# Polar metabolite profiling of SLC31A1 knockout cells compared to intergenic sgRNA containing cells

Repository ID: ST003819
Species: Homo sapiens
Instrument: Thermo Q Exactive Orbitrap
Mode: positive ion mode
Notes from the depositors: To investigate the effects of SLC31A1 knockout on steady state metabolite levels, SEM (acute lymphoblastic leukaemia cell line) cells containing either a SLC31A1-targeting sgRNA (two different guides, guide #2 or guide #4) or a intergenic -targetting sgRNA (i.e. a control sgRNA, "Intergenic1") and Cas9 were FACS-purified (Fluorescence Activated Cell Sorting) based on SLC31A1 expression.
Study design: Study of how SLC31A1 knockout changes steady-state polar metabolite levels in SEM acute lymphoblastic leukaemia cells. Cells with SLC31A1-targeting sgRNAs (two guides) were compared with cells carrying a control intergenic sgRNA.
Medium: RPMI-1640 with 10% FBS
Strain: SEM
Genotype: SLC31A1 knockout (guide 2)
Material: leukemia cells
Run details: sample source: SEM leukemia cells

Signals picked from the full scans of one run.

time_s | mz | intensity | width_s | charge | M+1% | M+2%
384 | 184.108 | 5.4e5 | 20 | - | - | -
384 | 212.105 | 2.9e5 | 25 | - | - | -
384 | 108.060 | 1.9e5 | 16 | - | - | -
384 | 155.045 | 1.8e5 | 14 | - | - | -
384 | 631.051 | 1.7e5 | 50 | - | - | -
384 | 138.043 | 1.3e5 | 13 | - | - | -
385 | 172.072 | 8.7e5 | 12 | - | - | -
385 | 237.196 | 2.3e5 | 65 | - | - | -
385 | 289.136 | 1.8e5 | 16 | - | - | -
387 | 119.081 | 9.8e5 | 8 | - | - | -
387 | 131.081 | 4.9e5 | 52 | - | - | -
387 | 212.087 | 4.7e5 | 34 | - | - | -
387 | 205.118 | 4.4e5 | 16 | - | - | -
387 | 311.118 | 3.2e5 | 10 | - | - | -
387 | 120.062 | 1.5e5 | 21 | - | - | -
387 | 173.056 | 1.5e5 | 21 | - | - | -
388 | 836.913 | 6.1e5 | 39 | 1 | 41 | 27
389 | 852.887 | 2.2e5 | 36 | - | - | -
389 | 496.938 | 1.8e5 | 55 | - | - | -
390 | 74.060 | 4.1e5 | 32 | - | - | -
390 | 282.119 | 1.2e5 | 15 | - | - | -
391 | 84.044 | 1.1e6 | 24 | - | - | -
391 | 218.102 | 1.3e5 | 50 | - | - | -
391 | 226.180 | 1.2e5 | 90 | - | - | -
392 | 120.069 | 1.4e5 | 30 | - | - | -
392 | 171.138 | 1.4e5 | 68 | - | - | -
392 | 207.149 | 1.2e5 | 17 | - | - | -
394 | 102.058 | 2.5e5 | 17 | - | - | -
394 | 159.082 | 1.2e5 | 7 | - | - | -
395 | 121.069 | 9.1e5 | 37 | 1 | 16 | -
395 | 362.108 | 1.9e5 | 31 | - | - | -
395 | 159.069 | 1.8e5 | 8 | - | - | -
395 | 118.123 | 1.2e5 | 17 | - | - | -
396 | 358.196 | 2.0e5 | 27 | - | - | -
396 | 141.070 | 1.6e5 | 12 | - | - | -
396 | 144.085 | 1.4e5 | 29 | - | - | -
397 | 178.123 | 5.4e5 | 40 | - | - | -
397 | 142.063 | 2.7e5 | 12 | - | - | -
397 | 212.177 | 1.4e5 | 44 | - | - | -
397 | 256.165 | 1.2e5 | 59 | - | - | -
398 | 138.076 | 1.1e6 | 14 | - | - | -
398 | 95.060 | 4.7e5 | 17 | - | - | -
398 | 160.073 | 2.5e5 | 12 | - | - | -
398 | 228.123 | 2.2e5 | 112 | - | - | -
398 | 147.076 | 2.0e5 | 42 | - | - | -
398 | 331.153 | 1.5e5 | 30 | - | - | -
398 | 263.050 | 1.3e5 | 13 | - | - | -
398 | 328.186 | 1.1e5 | 27 | - | - | -
399 | 175.108 | 5.2e5 | 59 | - | - | -
399 | 102.058 | 2.5e5 | 8 | - | - | -
399 | 170.117 | 2.0e5 | 21 | - | - | -
401 | 440.943 | 5.2e5 | 24 | - | - | -
401 | 141.060 | 2.8e5 | 13 | - | - | -
401 | 212.080 | 1.2e5 | 9 | - | - | -
402 | 204.134 | 1.4e5 | 10 | - | - | -
402 | 237.054 | 1.2e5 | 13 | - | - | -
403 | 90.091 | 4.8e5 | 14 | - | - | -
403 | 88.112 | 2.3e5 | 12 | - | - | -
403 | 310.049 | 1.2e5 | 45 | - | - | -
405 | 250.988 | 1.7e5 | 24 | - | - | -
405 | 456.916 | 1.4e5 | 19 | - | - | -
405 | 263.123 | 1.3e5 | 15 | - | - | -
405 | 113.107 | 1.2e5 | 12 | - | - | -
406 | 217.082 | 8.6e5 | 15 | 1 | 9 | -
406 | 181.028 | 3.7e5 | 22 | - | - | -
406 | 206.077 | 1.2e5 | 25 | - | - | -
407 | 140.002 | 1.5e5 | 17 | - | - | -
409 | 227.086 | 7.4e5 | 10 | - | - | -
409 | 247.129 | 7.0e5 | 12 | 1 | 12 | -
409 | 205.104 | 5.5e5 | 14 | - | - | -
410 | 198.087 | 6.6e5 | 12 | 1 | 11 | -
410 | 165.051 | 4.9e5 | 29 | - | - | -
410 | 133.072 | 3.1e5 | 14 | - | - | -
410 | 311.118 | 2.4e5 | 14 | - | - | -
410 | 413.141 | 2.4e5 | 12 | - | - | -
410 | 601.333 | 1.4e5 | 10 | - | - | -
410 | 257.053 | 1.3e5 | 6 | - | - | -
411 | 164.092 | 2.2e5 | 10 | - | - | -
411 | 230.113 | 2.0e5 | 19 | - | - | -
411 | 289.136 | 1.8e5 | 20 | - | - | -
411 | 405.065 | 1.5e5 | 7 | - | - | -
412 | 436.142 | 7.0e5 | 9 | 1 | 17 | -
412 | 262.128 | 5.9e5 | 9 | - | - | -
412 | 145.072 | 4.6e5 | 14 | - | - | -
412 | 227.102 | 3.5e5 | 15 | - | - | -
412 | 806.939 | 2.3e5 | 12 | - | - | -
412 | 154.086 | 2.2e5 | 72 | - | - | -
412 | 410.968 | 1.9e5 | 10 | - | - | -
412 | 366.076 | 1.4e5 | 15 | - | - | -
413 | 245.077 | 8.1e5 | 9 | 1 | 13 | -
413 | 184.060 | 8.0e5 | 14 | 1 | 11 | -
413 | 280.139 | 6.9e5 | 8 | - | - | -
413 | 199.071 | 4.3e5 | 9 | - | - | -
413 | 784.957 | 4.0e5 | 9 | 1 | 43 | 36
413 | 211.069 | 3.5e5 | 7 | - | - | -
413 | 156.066 | 3.3e5 | 23 | - | - | -
413 | 279.097 | 3.3e5 | 8 | - | - | -
413 | 215.066 | 2.9e5 | 15 | - | - | -
413 | 126.091 | 2.4e5 | 60 | - | - | -
413 | 383.150 | 1.7e5 | 16 | - | - | -
